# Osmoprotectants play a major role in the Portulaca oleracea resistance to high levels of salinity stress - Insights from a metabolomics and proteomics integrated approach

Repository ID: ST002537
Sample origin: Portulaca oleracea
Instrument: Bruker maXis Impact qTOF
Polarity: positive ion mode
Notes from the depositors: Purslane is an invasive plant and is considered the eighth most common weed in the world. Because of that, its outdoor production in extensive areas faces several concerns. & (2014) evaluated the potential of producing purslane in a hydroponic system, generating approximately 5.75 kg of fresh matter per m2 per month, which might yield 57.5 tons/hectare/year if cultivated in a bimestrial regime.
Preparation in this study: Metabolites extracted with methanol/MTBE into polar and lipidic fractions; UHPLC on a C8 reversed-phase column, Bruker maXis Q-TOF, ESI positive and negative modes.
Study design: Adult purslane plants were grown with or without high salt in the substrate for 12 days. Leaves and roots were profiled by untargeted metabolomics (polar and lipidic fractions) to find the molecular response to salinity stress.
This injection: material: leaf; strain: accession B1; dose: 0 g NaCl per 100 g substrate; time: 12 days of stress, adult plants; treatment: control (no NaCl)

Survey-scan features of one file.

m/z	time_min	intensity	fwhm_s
349.087	0.94	1.1e3	4
429.077	0.94	1.0e3	3
564.164	0.94	1.0e3	3
757.361	0.94	1.0e3	2
503.190	0.94	1.0e3	4
722.397	0.94	9.9e2	4
406.329	0.94	9.1e2	9
386.158	0.94	9.1e2	3
336.931	0.94	8.4e2	7
695.322	0.95	1.8e3	4
321.115	0.95	1.8e3	4
406.208	0.95	1.8e3	3
743.333	0.95	1.6e3	3
374.148	0.95	1.6e3	4
341.117	0.95	1.6e3	2
353.068	0.95	1.4e3	4
341.064	0.95	1.3e3	4
475.140	0.95	1.1e3	2
549.232	0.95	1.1e3	4
323.075	0.95	1.1e3	2
741.306	0.95	8.2e2	2
371.074	0.96	1.8e3	3
531.127	0.96	1.3e3	3
327.082	0.96	1.2e3	6
428.174	0.96	1.2e3	2
453.174	0.96	1.2e3	5
429.174	0.96	1.1e3	2
335.123	0.96	9.7e2	3
461.123	0.96	9.6e2	2
288.108	0.96	9.5e2	2
692.387	0.96	9.5e2	4
430.172	0.96	9.4e2	3
1152.653	0.96	9.4e2	3
326.160	0.97	1.7e3	4
423.113	0.97	1.4e3	3
443.133	0.97	1.4e3	3
435.076	0.97	1.2e3	3
303.135	0.97	1.1e3	4
443.170	0.97	1.1e3	3
346.134	0.97	1.1e3	5
